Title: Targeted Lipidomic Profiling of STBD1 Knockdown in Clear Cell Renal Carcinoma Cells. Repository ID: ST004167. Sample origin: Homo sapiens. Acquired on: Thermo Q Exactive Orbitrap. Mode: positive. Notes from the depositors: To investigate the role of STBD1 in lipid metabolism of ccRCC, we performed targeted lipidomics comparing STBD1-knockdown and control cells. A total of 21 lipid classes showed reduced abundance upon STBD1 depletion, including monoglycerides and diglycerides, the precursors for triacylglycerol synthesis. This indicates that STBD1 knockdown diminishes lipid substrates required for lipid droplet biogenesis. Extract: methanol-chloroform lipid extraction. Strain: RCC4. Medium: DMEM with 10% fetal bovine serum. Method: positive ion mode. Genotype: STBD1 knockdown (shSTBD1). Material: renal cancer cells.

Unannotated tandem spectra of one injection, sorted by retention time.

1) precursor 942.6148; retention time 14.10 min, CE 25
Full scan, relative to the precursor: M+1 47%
        MZ norm. int.
=====================
   874.627        100
   167.980          8
   579.106          6
   579.026          6
   559.762          3
   327.772          3
   441.237          3
   889.542          3

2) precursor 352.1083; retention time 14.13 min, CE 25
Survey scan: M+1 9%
        MZ norm. int.
=====================
   102.128        100
   342.658          5
    93.976          4

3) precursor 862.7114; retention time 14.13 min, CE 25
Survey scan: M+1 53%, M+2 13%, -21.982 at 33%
        MZ norm. int.
=====================
   862.711        100
    95.857          6
   184.074          5
   351.854          4
   433.127          4
   257.816          3
   342.353          3
   339.884          3
    88.926          3

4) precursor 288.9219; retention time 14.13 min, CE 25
        MZ norm. int.
=====================
    90.977        100
   220.934         45
    97.481          6
    77.440          5
   160.617          4
   121.217          4
    86.778          4
   101.726          4
   141.448          4

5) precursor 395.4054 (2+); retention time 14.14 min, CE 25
        MZ norm. int.
=====================
   386.892        100
   395.406         96
   387.394         31
   337.850          9
    97.483          7
   522.599          6
   732.744          4
   358.363          4
   372.876          3
   123.092          3
   733.748          2
    75.093          2

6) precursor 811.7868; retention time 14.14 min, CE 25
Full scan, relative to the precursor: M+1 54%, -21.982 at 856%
        MZ norm. int.
=====================
   811.786        100
   358.329          1
   358.286          1
   139.132          1
   172.792          1
   126.877          1
    79.046          1
    96.005          1

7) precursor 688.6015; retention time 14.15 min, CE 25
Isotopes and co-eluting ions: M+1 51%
        MZ norm. int.
=====================
   688.592        100
    89.060         55
   573.271         44
   603.584         44
   528.977         40
   341.134         36
   413.964         35
   158.915         33
    87.046         32

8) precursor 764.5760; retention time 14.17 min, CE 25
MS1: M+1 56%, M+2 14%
        MZ norm. int.
=====================
   102.128        100
   216.965          2
   117.087          2
   315.378          2

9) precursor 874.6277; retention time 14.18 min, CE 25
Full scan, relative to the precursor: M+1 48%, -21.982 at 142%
        MZ norm. int.
=====================
   874.626        100
   184.074         38
   167.980         11
   185.078          8
   689.644          7
   441.240          7
   506.263          6
   185.991          5
   413.332          4
   527.352          4
   454.800          3
   768.279          3
   335.010          3
   389.906          3

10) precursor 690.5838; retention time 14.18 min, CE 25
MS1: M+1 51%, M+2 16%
        MZ norm. int.
=====================
   570.547        100
   592.524         69
    95.086         63
   109.102         61
    97.102         41
    81.071         41
   366.004         36
   274.901         35

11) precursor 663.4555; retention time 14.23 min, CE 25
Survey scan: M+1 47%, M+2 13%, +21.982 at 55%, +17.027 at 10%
        MZ norm. int.
=====================
   495.266        100
   551.330         63
   607.392         34
   439.204         23
    99.092          8
   495.336          6
   663.450          6
   551.256          5
   203.040          3
   456.697          3
   318.094          3
   296.015          3

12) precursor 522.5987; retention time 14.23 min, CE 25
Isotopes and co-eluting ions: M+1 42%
        MZ norm. int.
=====================
   522.600        100
    97.480          5
    97.486          4
   203.394          2
   222.806          2
   365.326          2

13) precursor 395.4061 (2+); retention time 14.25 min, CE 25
        MZ norm. int.
=====================
   386.892        100
   395.406         92
   387.394         25
   337.850         13
   732.743          5
   358.363          4
    97.483          4
   522.598          4
   387.441          3
   338.351          3
    75.092          2
   733.746          2
   372.877          2
   386.966          2

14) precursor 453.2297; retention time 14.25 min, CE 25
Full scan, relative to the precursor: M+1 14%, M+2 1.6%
        MZ norm. int.
=====================
   102.128        100

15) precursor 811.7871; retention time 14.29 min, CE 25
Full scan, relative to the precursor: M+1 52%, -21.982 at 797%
        MZ norm. int.
=====================
   811.785        100
   184.074          2
   447.331          2
   419.004          2
   239.170          1

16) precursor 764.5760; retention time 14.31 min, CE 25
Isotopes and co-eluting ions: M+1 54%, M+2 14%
        MZ norm. int.
=====================
   102.128        100
   582.894          2

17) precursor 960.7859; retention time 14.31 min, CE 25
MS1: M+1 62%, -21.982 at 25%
        MZ norm. int.
=====================
   960.784        100
   106.755          6
   106.746          2
   240.202          1
   441.286          1

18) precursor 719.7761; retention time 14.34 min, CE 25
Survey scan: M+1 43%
        MZ norm. int.
=====================
   719.775        100
   198.186         31
   522.598         22
    79.975          6
   595.638          4
   125.108          4
   184.073          2
   594.640          2
   676.053          2
   411.399          1
   469.310          1
    76.011          1
   180.924          1

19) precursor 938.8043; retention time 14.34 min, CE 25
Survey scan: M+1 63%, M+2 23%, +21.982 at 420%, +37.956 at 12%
        MZ norm. int.
=====================
   264.269        100
   920.785         11
   520.508          8
   282.280          8
   502.498          7
   252.269          4
   504.522          4
   801.799          3
   861.519          3
   511.545          3
   630.413          3
   347.266          3
   140.137          2

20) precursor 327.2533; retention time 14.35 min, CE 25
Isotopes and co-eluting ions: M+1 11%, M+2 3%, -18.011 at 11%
        MZ norm. int.
=====================
   327.253        100
   127.112         80
    95.086         46
    89.060         45
   109.102         43
   121.102         29
   133.086         27
   271.228         26
    81.071         23
   123.117         23
    97.102         22
   149.815         21
   157.815         20
   193.784         19

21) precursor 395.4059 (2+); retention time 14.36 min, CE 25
        MZ norm. int.
=====================
   395.406        100
   386.892         87
   387.394         27
   337.850         10
   732.741          6
   522.598          4
   123.092          3
    97.484          3
   387.348          2
   386.818          2

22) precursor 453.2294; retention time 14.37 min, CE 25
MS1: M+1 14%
        MZ norm. int.
=====================
   102.128        100
    97.482          9
    88.396          3
   103.108          2
   167.770          2

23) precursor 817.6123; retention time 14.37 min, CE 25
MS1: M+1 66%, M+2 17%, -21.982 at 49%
        MZ norm. int.
=====================
   817.611        100
   184.074         14
   164.921          3
   418.896          2
   600.503          2
   533.052          2
   354.337          2

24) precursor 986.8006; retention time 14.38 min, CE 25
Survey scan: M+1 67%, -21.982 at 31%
        MZ norm. int.
=====================
   986.800        100
   467.299          1
   415.439          1
   676.000          1

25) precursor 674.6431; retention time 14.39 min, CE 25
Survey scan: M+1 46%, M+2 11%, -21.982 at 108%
        MZ norm. int.
=====================
   674.642        100
   674.883          1

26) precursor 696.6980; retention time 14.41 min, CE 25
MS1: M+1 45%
        MZ norm. int.
=====================
   634.648        100
   578.951         58
   522.202         36
   107.077         35
    77.008         33
   630.135         31
   284.295         30
   627.941         28
   683.672         27

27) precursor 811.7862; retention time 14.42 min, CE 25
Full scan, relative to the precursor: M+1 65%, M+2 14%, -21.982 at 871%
        MZ norm. int.
=====================
   811.785        100
   184.075          2
   584.192          2
   343.243          2
   235.980          1
   217.182          1
   486.111          1
    80.099          1

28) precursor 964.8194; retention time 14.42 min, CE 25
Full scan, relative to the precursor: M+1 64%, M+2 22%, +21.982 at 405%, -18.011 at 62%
        MZ norm. int.
=====================
   264.269        100
   946.800         12
   520.509         10
   502.496          7
   282.280          6
   252.269          5
   264.297          4
   504.512          4
   488.808          3
   681.882          3
   659.074          3
   753.760          3
   548.832          3
   172.200          3

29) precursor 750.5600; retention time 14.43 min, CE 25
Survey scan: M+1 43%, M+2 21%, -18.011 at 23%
        MZ norm. int.
=====================
    88.113        100
   170.006          5
   636.721          4
   220.120          4
   177.813          4
    81.949          4

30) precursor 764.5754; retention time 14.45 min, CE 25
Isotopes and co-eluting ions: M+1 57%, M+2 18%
        MZ norm. int.
=====================
   102.128        100
   230.106          3
   184.074          3
   451.247          2
   598.682          2
   435.259          2
   202.076          2
   126.960          2
   169.131          2

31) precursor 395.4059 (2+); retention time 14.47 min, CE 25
        MZ norm. int.
=====================
   395.406        100
   386.892         99
   387.394         27
   337.850          7
   732.741          6
   522.596          5
   372.876          4
   123.092          3
    97.484          3

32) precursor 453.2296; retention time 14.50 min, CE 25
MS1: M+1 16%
        MZ norm. int.
=====================
   102.128        100
    97.482          7

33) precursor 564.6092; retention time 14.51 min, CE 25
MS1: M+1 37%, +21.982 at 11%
        MZ norm. int.
=====================
   284.295        100
   564.607         22
   534.983          4
   532.186          4

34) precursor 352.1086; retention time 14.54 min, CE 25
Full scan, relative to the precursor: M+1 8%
        MZ norm. int.
=====================
   102.128        100
   131.017          2
   316.810          2
   151.929          2
   233.002          2

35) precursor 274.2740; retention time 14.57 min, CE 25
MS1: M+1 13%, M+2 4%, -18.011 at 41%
        MZ norm. int.
=====================
   274.274        100
   216.891          2

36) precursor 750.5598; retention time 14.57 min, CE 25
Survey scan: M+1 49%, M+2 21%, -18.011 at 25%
        MZ norm. int.
=====================
    88.113        100
   216.921          6
   467.272          5
   245.103          4
   195.110          4

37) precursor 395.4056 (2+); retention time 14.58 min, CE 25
        MZ norm. int.
=====================
   386.892        100
   395.406         94
   387.394         23
   337.850         10
   522.598          5
   732.738          5
   123.092          4
    97.485          3
   715.720          3
   338.352          2
    75.092          2
   372.881          2

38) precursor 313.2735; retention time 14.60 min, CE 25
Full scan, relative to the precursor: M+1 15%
        MZ norm. int.
=====================
   313.273        100
    95.086         56
   109.102         47
   271.227         46
    81.070         35
   111.118         32

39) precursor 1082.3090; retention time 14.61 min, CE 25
        MZ norm. int.
=====================
   874.566        100
   614.922         97
   294.947         78
   103.859         71
    93.863         70

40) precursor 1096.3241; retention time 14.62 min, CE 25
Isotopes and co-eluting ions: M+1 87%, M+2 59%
        MZ norm. int.
=====================
   632.151        100
   899.501         90
   432.732         84
   428.945         73
   140.921         70

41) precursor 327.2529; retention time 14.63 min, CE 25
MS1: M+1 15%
        MZ norm. int.
=====================
   327.252        100
   127.112         94
    89.060         67
   133.086         60
   109.101         39
    95.086         38
    97.102         36
    81.070         34
   164.046         31

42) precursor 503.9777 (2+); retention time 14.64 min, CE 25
        MZ norm. int.
=====================
   867.813        100
   140.143         68
   503.977         37
   868.806         36
    97.481         23
   447.417         20
   141.427         13
   151.401         12
   514.951         11
    97.486         11
   131.248         11
   173.679         11
   843.778         11
   394.784         10

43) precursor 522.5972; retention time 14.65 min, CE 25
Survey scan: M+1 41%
        MZ norm. int.
=====================
   308.683        100
    77.109         80

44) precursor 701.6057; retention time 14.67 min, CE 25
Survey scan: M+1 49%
        MZ norm. int.
=====================
   701.605        100
    77.957          5
   313.275          2
   522.506          2
   503.582          2
   145.989          1
   272.244          1
    78.939          1

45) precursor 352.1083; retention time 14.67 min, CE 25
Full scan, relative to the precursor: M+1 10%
        MZ norm. int.
=====================
   102.128        100
    97.482          3
   155.680          2
   126.509          2

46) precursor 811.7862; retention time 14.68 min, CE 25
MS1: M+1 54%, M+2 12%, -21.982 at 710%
        MZ norm. int.
=====================
   811.785        100
   146.982          2
   441.454          2
   377.994          1
   163.929          1
   112.966          1
   215.064          1

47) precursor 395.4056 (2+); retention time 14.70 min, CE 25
        MZ norm. int.
=====================
   386.892        100
   395.406         90
   387.393         24
   337.850          9
    97.480          5
   522.595          4
   732.739          4
   358.363          3
   168.114          2

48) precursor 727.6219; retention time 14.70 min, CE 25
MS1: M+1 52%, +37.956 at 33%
        MZ norm. int.
=====================
   727.621        100
   449.326          2
   571.908          1
   125.960          1
   160.917          1

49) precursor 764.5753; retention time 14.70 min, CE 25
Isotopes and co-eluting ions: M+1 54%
        MZ norm. int.
=====================
   102.128        100

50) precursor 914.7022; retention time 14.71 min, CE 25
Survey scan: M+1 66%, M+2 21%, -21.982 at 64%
        MZ norm. int.
=====================
   914.700        100
   828.662         54
   905.920          7
   196.208          7
    75.075          7
   107.983          6
    91.020          6

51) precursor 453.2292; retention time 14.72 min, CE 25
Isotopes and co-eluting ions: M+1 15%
        MZ norm. int.
=====================
   102.128        100

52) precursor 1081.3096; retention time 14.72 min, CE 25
        MZ norm. int.
=====================
    97.480        100
   155.676         96
   326.667         91
    80.377         91
   161.449         90
   133.149         86
   100.168         80

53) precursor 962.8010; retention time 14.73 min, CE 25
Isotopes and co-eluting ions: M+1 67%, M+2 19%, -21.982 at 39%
        MZ norm. int.
=====================
   962.800        100
   106.979          4
   106.971          2
    86.975          1
   149.851          1
   437.722          1
   276.762          1
   108.117          1
   313.980          1

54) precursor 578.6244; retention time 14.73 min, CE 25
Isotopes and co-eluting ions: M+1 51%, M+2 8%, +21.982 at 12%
        MZ norm. int.
=====================
   256.264        100
   284.295         82
    85.102         25
   578.623         17
   176.011          7
   457.218          6
   354.325          6
   177.218          6

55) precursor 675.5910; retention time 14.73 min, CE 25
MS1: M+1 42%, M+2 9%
        MZ norm. int.
=====================
   675.588        100
   495.895          9
   285.142          9
   427.308          8
   278.786          8
   514.752          7

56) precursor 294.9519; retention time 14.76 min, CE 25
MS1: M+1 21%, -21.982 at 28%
        MZ norm. int.
=====================
   294.952        100
   277.216         41
   148.817         23
    90.977         23

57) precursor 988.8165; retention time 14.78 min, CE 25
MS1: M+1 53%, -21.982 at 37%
        MZ norm. int.
=====================
   988.816        100
   109.869          5
   615.920          2
   499.010          2

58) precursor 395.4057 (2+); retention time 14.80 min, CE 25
        MZ norm. int.
=====================
   386.892        100
   395.405        100
   387.394         25
   337.850          6
   732.741          5
   522.596          4
    97.479          3
    97.485          3

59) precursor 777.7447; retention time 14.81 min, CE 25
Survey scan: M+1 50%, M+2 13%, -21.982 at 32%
        MZ norm. int.
=====================
   777.743        100
   535.520         13
   619.503          2
   542.909          2
   748.391          2
   535.593          2
   123.139          2
    97.867          2

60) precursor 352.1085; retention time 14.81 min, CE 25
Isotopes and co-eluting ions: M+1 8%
        MZ norm. int.
=====================
   102.128        100
   277.766          5
   298.144          5
   110.916          5
   160.191          5
   179.975          5
   170.804          4
